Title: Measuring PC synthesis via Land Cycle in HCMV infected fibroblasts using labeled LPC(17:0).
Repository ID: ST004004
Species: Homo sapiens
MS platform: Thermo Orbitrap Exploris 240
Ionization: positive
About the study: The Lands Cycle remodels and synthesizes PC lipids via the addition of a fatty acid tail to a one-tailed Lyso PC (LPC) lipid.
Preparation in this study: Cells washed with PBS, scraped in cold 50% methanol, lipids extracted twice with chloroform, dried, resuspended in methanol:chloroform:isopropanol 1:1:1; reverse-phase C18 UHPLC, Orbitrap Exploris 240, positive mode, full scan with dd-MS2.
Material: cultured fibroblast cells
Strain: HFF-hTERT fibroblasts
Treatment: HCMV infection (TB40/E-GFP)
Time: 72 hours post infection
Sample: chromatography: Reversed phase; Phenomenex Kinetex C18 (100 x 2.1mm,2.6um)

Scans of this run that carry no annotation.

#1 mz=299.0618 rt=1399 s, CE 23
mzs <- c(192.1046, 264.2524, 299.0611)
intensities <- c(87, 91, 100)

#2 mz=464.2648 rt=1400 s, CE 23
mzs <- c(74.0815, 111.9723, 228.9363, 370.8201)
intensities <- c(84, 87, 96, 100)

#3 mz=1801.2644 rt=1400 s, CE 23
mzs <- c(160.5603, 181.1641, 206.9923, 232.4016, 314.9757, 377.9028, 1292.0515)
intensities <- c(78, 82, 77, 98, 78, 100, 86)

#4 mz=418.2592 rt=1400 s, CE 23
mzs <- c(76.9290, 202.0656, 341.3857, 350.8929, 412.7398)
intensities <- c(49, 100, 54, 59, 51)

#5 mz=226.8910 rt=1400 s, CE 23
mzs <- c(50.9572, 193.8766, 226.8911)
intensities <- c(31, 33, 100)

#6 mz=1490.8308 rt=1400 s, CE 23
mzs <- c(266.7671, 266.9218, 348.1734, 526.7231, 538.0151, 1021.0644)
intensities <- c(99, 90, 100, 89, 90, 94)

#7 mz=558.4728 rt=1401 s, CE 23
mzs <- c(213.1438, 424.9983, 513.6570, 547.4417)
intensities <- c(92, 100, 88, 93)

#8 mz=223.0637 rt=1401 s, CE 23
mzs <- c(57.9933, 75.9323, 78.9118, 177.1055, 223.0636)
intensities <- c(15, 13, 13, 13, 100)

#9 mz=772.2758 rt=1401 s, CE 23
mzs <- c(119.0627, 212.2441, 306.5468, 406.2306)
intensities <- c(88, 100, 94, 92)

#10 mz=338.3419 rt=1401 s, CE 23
mzs <- c(108.8866, 111.0225, 129.1573, 169.9254, 189.7821, 265.9352, 338.3419)
intensities <- c(24, 22, 22, 23, 19, 22, 100)

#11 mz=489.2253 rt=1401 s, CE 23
mzs <- c(60.9747, 65.8947, 81.8991, 81.9275, 148.0083, 333.8065, 489.2254)
intensities <- c(6, 6, 6, 7, 7, 7, 100)

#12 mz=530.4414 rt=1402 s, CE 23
mzs <- c(58.8579, 73.1934, 82.4134, 88.2665, 89.8519, 93.7829, 340.2245, 474.0390)
intensities <- c(88, 89, 100, 78, 95, 90, 89, 84)

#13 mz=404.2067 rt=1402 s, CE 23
mzs <- c(83.9673, 95.1282, 169.2155, 260.1012, 355.2776)
intensities <- c(95, 87, 100, 93, 87)

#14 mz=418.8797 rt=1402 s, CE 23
mzs <- c(90.9331, 202.0655, 258.9746, 282.9046, 337.1626, 350.8941, 358.2762, 379.1430)
intensities <- c(54, 100, 55, 60, 54, 68, 52, 58)

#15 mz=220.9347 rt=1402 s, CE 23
mzs <- c(53.4298, 60.2031, 60.5176, 72.8018, 75.4839, 90.6895, 90.9766, 91.2848, 117.4684)
intensities <- c(15, 17, 15, 16, 15, 14, 100, 17, 14)

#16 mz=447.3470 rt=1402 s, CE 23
mzs <- c(60.1497, 78.8121, 92.1992, 117.5149, 121.9203, 135.7104, 154.0293, 171.0097)
intensities <- c(85, 86, 90, 83, 80, 90, 87, 100)

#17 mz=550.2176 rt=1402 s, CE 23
mzs <- c(74.0583, 144.1085, 173.9863, 189.0185, 256.7093, 268.7658, 478.2744, 498.4517)
intensities <- c(89, 79, 95, 93, 97, 100, 100, 94)

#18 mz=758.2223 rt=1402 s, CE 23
mzs <- c(167.0554, 221.0844, 225.0432, 239.0953, 281.0509, 295.1036, 299.0619, 341.0185, 355.0698, 359.0284, 415.0363, 429.0886, 503.1077, 758.2182)
intensities <- c(14, 9, 9, 20, 27, 13, 100, 8, 45, 36, 38, 54, 48, 10)

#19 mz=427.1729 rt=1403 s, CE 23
mzs <- c(211.7516, 226.8944, 324.1487, 427.1724)
intensities <- c(15, 17, 15, 100)

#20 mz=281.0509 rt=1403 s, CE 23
mzs <- c(62.8952, 74.9797, 79.9904, 195.1812, 281.0503)
intensities <- c(34, 33, 34, 38, 100)

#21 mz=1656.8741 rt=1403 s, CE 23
mzs <- c(254.8684, 298.4340, 444.9627, 521.2681, 681.8230, 848.9672, 1005.3950)
intensities <- c(81, 74, 68, 87, 85, 79, 100)

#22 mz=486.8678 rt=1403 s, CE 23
mzs <- c(60.9260, 95.0470, 189.1515, 195.8010, 218.0712, 222.1132, 236.9878, 239.8508)
intensities <- c(87, 79, 89, 88, 95, 89, 100, 82)

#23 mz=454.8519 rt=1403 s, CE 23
mzs <- c(60.8880, 73.9844, 75.9235, 161.0360, 208.8824, 273.2902, 335.4075)
intensities <- c(100, 89, 80, 95, 91, 96, 87)

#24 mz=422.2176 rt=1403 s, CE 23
mzs <- c(64.9462, 115.0972, 161.8958, 199.1060, 362.6673)
intensities <- c(79, 84, 100, 84, 90)

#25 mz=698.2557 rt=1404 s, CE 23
mzs <- c(90.9763, 118.0359, 184.8437, 203.0184, 239.0955, 278.1434, 295.1040, 369.1212)
intensities <- c(40, 36, 37, 42, 100, 43, 64, 98)

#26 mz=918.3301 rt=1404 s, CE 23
mzs <- c(153.9059, 237.1271, 243.2460, 312.6630, 325.1141, 417.0736, 494.3612, 523.7798)
intensities <- c(85, 88, 84, 84, 99, 82, 100, 97)

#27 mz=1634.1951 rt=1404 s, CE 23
mzs <- c(171.8008, 189.9721, 305.5631, 418.2043, 557.5928, 561.0418, 719.5998, 731.8000, 735.5367, 866.7745, 1057.2664, 1365.2939, 1457.5848, 1505.3617)
intensities <- c(91, 80, 81, 99, 85, 84, 84, 100, 84, 90, 97, 90, 92, 87)

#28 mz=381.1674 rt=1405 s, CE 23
mzs <- c(50.9172, 92.0786, 162.1134, 202.0657, 262.7507, 273.8719, 381.1671)
intensities <- c(6, 7, 7, 10, 6, 7, 100)

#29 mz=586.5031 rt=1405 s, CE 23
mzs <- c(90.9649, 92.1272, 107.9849, 150.1244, 233.0191, 264.0510, 296.7049, 560.7608)
intensities <- c(91, 100, 92, 86, 96, 98, 94, 98)

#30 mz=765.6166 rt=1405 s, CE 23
mzs <- c(108.0008, 131.0837, 184.0736, 436.4152, 719.7599, 765.6151)
intensities <- c(29, 32, 100, 28, 33, 46)

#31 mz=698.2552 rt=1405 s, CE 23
mzs <- c(76.9258, 136.0761, 187.0860, 221.9490, 301.7616, 592.3983)
intensities <- c(94, 88, 88, 83, 86, 100)

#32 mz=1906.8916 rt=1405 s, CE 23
mzs <- c(151.8165, 158.2947, 168.5138, 401.5396)
intensities <- c(86, 90, 87, 100)

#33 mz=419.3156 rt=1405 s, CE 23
mzs <- c(53.0830, 64.9647, 88.0265, 137.8833, 218.7544, 233.1124, 282.9033, 350.8917)
intensities <- c(67, 68, 67, 71, 74, 77, 100, 86)

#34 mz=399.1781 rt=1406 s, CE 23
mzs <- c(94.9237, 137.9722, 158.1815, 306.8996, 399.1776)
intensities <- c(2, 2, 2, 3, 100)

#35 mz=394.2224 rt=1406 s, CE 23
mzs <- c(142.1119, 146.9394, 152.9928, 202.0656, 207.0242, 227.7661, 269.2555)
intensities <- c(57, 55, 58, 100, 49, 50, 56)

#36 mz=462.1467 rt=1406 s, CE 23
mzs <- c(56.0472, 86.3622, 115.5561, 119.8023, 122.0262, 238.2731)
intensities <- c(99, 81, 86, 82, 92, 100)

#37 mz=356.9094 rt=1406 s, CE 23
mzs <- c(63.9406, 87.1217, 149.0695, 322.8986)
intensities <- c(84, 78, 100, 86)

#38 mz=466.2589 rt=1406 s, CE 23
mzs <- c(53.0260, 113.9057, 127.9845, 170.8952, 223.8288, 338.9055, 399.8493, 436.5291)
intensities <- c(91, 96, 93, 100, 83, 100, 88, 98)

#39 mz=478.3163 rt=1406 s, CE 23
mzs <- c(88.9781, 132.0592, 157.0551, 233.8728, 293.2864, 458.0994)
intensities <- c(89, 98, 88, 94, 100, 98)

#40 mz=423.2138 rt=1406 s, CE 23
mzs <- c(65.9063, 84.9212, 90.9378, 129.0038, 160.1931, 198.7945, 309.3248, 315.2818, 322.6957, 345.7066, 348.4000, 350.3027, 372.1111, 423.2138)
intensities <- c(8, 9, 9, 8, 9, 8, 9, 8, 8, 8, 9, 9, 9, 100)

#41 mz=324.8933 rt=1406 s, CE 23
mzs <- c(55.1178, 58.3561, 62.1374, 78.3851, 118.6519, 126.5087, 141.6568, 152.1009, 219.0481, 263.9384)
intensities <- c(85, 88, 82, 96, 97, 83, 87, 100, 83, 85)

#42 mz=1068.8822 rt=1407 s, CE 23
mzs <- c(111.9443, 112.0020, 185.1761, 240.1054, 267.2080, 399.3372, 470.4294, 554.5237, 595.1339)
intensities <- c(91, 100, 80, 83, 94, 82, 75, 82, 81)

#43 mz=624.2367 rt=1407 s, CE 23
mzs <- c(161.9458, 194.0699, 200.1561, 215.2442, 362.4223)
intensities <- c(99, 91, 85, 77, 100)

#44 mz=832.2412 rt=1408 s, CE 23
mzs <- c(90.9769, 196.8782, 239.0965, 281.0519, 299.0616, 355.0702, 429.0898, 458.1298, 503.1088, 648.8427)
intensities <- c(11, 9, 12, 12, 21, 100, 22, 8, 13, 8)

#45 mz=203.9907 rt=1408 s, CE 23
mzs <- c(59.0443, 118.8421, 203.9907)
intensities <- c(14, 15, 100)

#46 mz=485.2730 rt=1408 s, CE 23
mzs <- c(126.9420, 159.8365, 185.0235, 202.0658, 277.2048, 437.2168)
intensities <- c(52, 46, 45, 100, 48, 47)

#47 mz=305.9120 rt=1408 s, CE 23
mzs <- c(51.0325, 126.9578, 157.1129, 203.9842)
intensities <- c(87, 96, 93, 100)

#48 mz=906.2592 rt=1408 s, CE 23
mzs <- c(107.9667, 148.9573, 355.0703, 378.2921)
intensities <- c(35, 36, 100, 37)

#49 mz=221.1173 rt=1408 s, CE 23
mzs <- c(87.9385, 90.9766, 98.8680, 146.8663, 221.1172)
intensities <- c(6, 41, 6, 6, 100)

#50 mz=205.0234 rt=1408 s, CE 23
mzs <- c(88.9782, 113.8393, 205.0231)
intensities <- c(22, 16, 100)

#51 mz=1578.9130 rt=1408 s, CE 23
mzs <- c(175.4054, 261.0171, 310.4887, 357.6178, 1534.2037)
intensities <- c(69, 74, 77, 69, 100)

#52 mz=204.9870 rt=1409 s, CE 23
mzs <- c(53.9503, 88.9780, 118.0589, 119.0673, 151.0373, 194.9051, 204.9871)
intensities <- c(11, 19, 10, 12, 12, 14, 100)

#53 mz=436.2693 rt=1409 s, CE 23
mzs <- c(109.9964, 110.8506, 191.9065, 194.7924, 234.9379, 388.1747)
intensities <- c(82, 100, 88, 93, 100, 96)

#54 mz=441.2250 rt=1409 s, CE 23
mzs <- c(157.8652, 184.2281, 208.9374, 221.7849, 255.2612, 280.7658, 348.9937, 441.2248)
intensities <- c(3, 3, 4, 4, 4, 4, 4, 100)

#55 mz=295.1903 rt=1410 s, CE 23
mzs <- c(53.9698, 78.8946, 81.0859, 141.0482, 164.9208, 248.8786)
intensities <- c(42, 31, 39, 34, 100, 34)

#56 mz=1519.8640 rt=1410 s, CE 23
mzs <- c(188.2764, 193.7687, 231.1716, 236.8406, 281.9335, 436.1102, 456.2536, 845.6467, 890.6097, 904.5306, 1258.0421)
intensities <- c(77, 88, 69, 74, 72, 96, 93, 97, 100, 86, 98)

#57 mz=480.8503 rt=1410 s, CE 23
mzs <- c(60.9237, 144.8800, 202.0656, 266.7799, 405.1654)
intensities <- c(45, 50, 100, 46, 48)

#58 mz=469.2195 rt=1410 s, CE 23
mzs <- c(149.8114, 153.1825, 199.0667, 226.7747, 339.2761, 469.2202)
intensities <- c(25, 21, 25, 23, 28, 100)

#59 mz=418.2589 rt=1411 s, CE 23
mzs <- c(56.9889, 113.9169, 176.1334, 197.8894, 250.1587, 267.7505, 350.8936)
intensities <- c(69, 92, 72, 83, 80, 74, 100)

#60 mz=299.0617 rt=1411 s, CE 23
mzs <- c(62.8902, 74.9210, 77.9725, 225.1279, 292.1884, 299.0621)
intensities <- c(52, 64, 52, 89, 55, 100)

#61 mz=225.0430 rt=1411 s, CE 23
mzs <- c(70.0096, 70.9828, 112.9859, 124.0217, 170.8332, 209.2007, 225.0430)
intensities <- c(26, 23, 28, 22, 28, 28, 100)

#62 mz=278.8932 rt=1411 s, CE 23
mzs <- c(85.0673, 103.1003, 135.8344, 202.0656, 257.9710, 276.8010)
intensities <- c(50, 51, 51, 100, 58, 56)

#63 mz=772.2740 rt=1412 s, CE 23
mzs <- c(80.9478, 94.8743, 95.9490, 209.9939, 239.0952, 268.2372, 369.1213, 752.7971)
intensities <- c(100, 71, 78, 86, 78, 71, 98, 83)

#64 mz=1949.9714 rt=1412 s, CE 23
mzs <- c(202.0889, 255.1490, 290.3452, 303.9257, 343.1805, 555.8602, 693.8326, 878.2318, 934.4371, 997.4738, 1137.1960)
intensities <- c(100, 56, 56, 48, 51, 58, 57, 60, 58, 55, 64)

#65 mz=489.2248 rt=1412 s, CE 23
mzs <- c(133.9429, 289.1084, 382.0616, 489.2237)
intensities <- c(9, 9, 10, 100)

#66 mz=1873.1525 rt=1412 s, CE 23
mzs <- c(172.8414, 177.4257, 187.7240, 199.0030, 202.3045, 274.0318, 383.1686, 725.4819, 880.1572, 1676.3696)
intensities <- c(74, 80, 67, 77, 83, 76, 80, 92, 80, 100)

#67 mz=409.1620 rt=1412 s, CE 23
mzs <- c(103.1206, 105.9146, 207.7920, 409.1612)
intensities <- c(23, 21, 20, 100)

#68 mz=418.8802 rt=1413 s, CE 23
mzs <- c(80.2820, 131.9508, 143.9229, 191.2857, 207.3663, 271.4952, 350.8932, 402.5347)
intensities <- c(66, 75, 72, 78, 70, 73, 100, 88)

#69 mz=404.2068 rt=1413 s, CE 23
mzs <- c(68.4857, 71.1136, 87.6233, 106.5160, 114.3189, 151.6654, 203.2776, 261.3041, 263.7655)
intensities <- c(77, 100, 83, 89, 87, 87, 91, 94, 92)

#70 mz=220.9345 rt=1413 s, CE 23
mzs <- c(90.9766, 95.8573, 131.0103, 152.1746, 161.1494, 174.0081, 206.2501)
intensities <- c(100, 15, 17, 15, 18, 16, 17)

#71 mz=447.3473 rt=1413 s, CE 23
mzs <- c(80.9153, 126.1178, 140.0274, 179.1895, 202.0889, 230.1716, 300.8765)
intensities <- c(53, 55, 56, 56, 100, 65, 57)

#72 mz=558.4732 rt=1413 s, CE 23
mzs <- c(161.0067, 202.0889, 250.9344, 277.0987, 293.2029, 310.1953, 353.8664, 412.0747, 424.8568)
intensities <- c(54, 100, 52, 54, 61, 48, 68, 52, 52)

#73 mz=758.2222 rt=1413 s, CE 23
mzs <- c(149.0452, 167.0558, 221.0846, 225.0430, 239.0953, 281.0509, 299.0617, 341.0182, 355.0702, 359.0285, 415.0370, 429.0891, 503.1073, 758.2238)
intensities <- c(8, 9, 17, 6, 18, 31, 100, 10, 43, 36, 40, 55, 54, 9)

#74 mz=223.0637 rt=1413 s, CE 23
mzs <- c(64.0061, 67.9810, 86.8918, 223.0635)
intensities <- c(15, 15, 15, 100)

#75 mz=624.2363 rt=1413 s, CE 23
mzs <- c(88.9784, 105.0641, 164.8402)
intensities <- c(95, 100, 95)

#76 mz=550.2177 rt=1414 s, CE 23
mzs <- c(136.8312, 186.2336, 216.9894, 262.8372, 365.6721, 398.2178, 404.8362, 406.6996)
intensities <- c(79, 95, 80, 93, 86, 94, 97, 100)

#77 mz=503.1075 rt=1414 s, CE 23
mzs <- c(80.1065, 149.0450, 235.8804, 281.0495, 299.0616, 350.3990, 359.0271, 415.0358, 435.6987, 503.1075)
intensities <- c(16, 26, 18, 22, 100, 19, 25, 77, 22, 27)

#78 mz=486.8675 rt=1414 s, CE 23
mzs <- c(54.6324, 73.3300, 74.2310, 101.7316, 110.7133, 217.6899, 237.4968, 326.0661, 405.8400)
intensities <- c(75, 84, 76, 80, 88, 80, 100, 79, 79)

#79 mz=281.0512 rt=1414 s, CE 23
mzs <- c(180.2062, 222.0026, 240.9740, 281.0505)
intensities <- c(37, 35, 39, 100)

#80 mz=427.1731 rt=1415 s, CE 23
mzs <- c(65.9326, 171.9848, 189.8712, 425.1299, 427.1732)
intensities <- c(18, 18, 22, 17, 100)

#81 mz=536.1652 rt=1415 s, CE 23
mzs <- c(175.1449, 221.0840, 281.0513, 299.0616, 415.0380, 503.1086)
intensities <- c(21, 22, 34, 100, 50, 45)

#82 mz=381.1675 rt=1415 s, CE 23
mzs <- c(72.0364, 119.9481, 135.0011, 148.8558, 150.1072, 245.1819, 283.3525, 304.8191, 367.7542, 381.1672)
intensities <- c(6, 7, 8, 5, 7, 6, 8, 8, 6, 100)

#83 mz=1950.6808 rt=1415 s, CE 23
mzs <- c(151.7067, 199.1876, 242.0722, 249.7668, 292.1948, 357.9622, 428.1448, 624.6951, 854.0572)
intensities <- c(90, 100, 93, 79, 90, 97, 79, 89, 91)

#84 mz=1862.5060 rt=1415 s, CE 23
mzs <- c(163.8659, 202.0888, 213.2277, 214.2655, 244.8918, 291.4948, 302.7909, 382.6133, 541.1852, 582.2782, 780.5493, 837.8196, 855.4466, 1012.7239)
intensities <- c(55, 100, 59, 58, 68, 57, 64, 67, 66, 68, 65, 66, 73, 77)

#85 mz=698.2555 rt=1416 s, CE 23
mzs <- c(74.9169, 202.0657, 221.0843, 239.0953, 295.1046, 369.1234, 428.3302, 524.8883, 583.2756, 617.7405)
intensities <- c(42, 68, 89, 98, 86, 100, 47, 44, 53, 44)

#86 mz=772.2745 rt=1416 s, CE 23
mzs <- c(85.7016, 88.1828, 117.9194, 135.5016, 137.7398, 277.4121, 278.0089, 409.4691)
intensities <- c(68, 76, 84, 89, 100, 74, 80, 80)

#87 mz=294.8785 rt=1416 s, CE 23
mzs <- c(53.0306, 57.3232, 63.2085, 69.8014, 70.5275, 108.5782, 161.4660, 164.9207, 226.4059)
intensities <- c(38, 36, 41, 32, 36, 43, 34, 100, 41)

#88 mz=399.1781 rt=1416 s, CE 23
mzs <- c(56.8984, 56.9967, 80.9391, 91.9828, 267.0186, 279.9429, 323.0200, 399.1778)
intensities <- c(2, 2, 2, 2, 2, 2, 2, 100)

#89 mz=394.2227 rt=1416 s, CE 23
mzs <- c(54.0545, 88.9780, 91.8849, 128.1553, 158.0561, 184.9399, 232.8357, 232.9484, 235.0307, 241.8562, 304.8163)
intensities <- c(80, 99, 71, 71, 76, 88, 81, 78, 75, 91, 100)

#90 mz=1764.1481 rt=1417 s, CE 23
mzs <- c(212.5579, 250.8558, 261.1800, 267.0270, 312.5512, 371.9743, 429.5351, 494.3864, 965.2371, 1132.4167)
intensities <- c(89, 89, 88, 89, 94, 84, 100, 96, 98, 92)

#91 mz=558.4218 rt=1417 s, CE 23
mzs <- c(237.9841, 306.9702, 362.2415, 432.8537)
intensities <- c(64, 66, 67, 100)
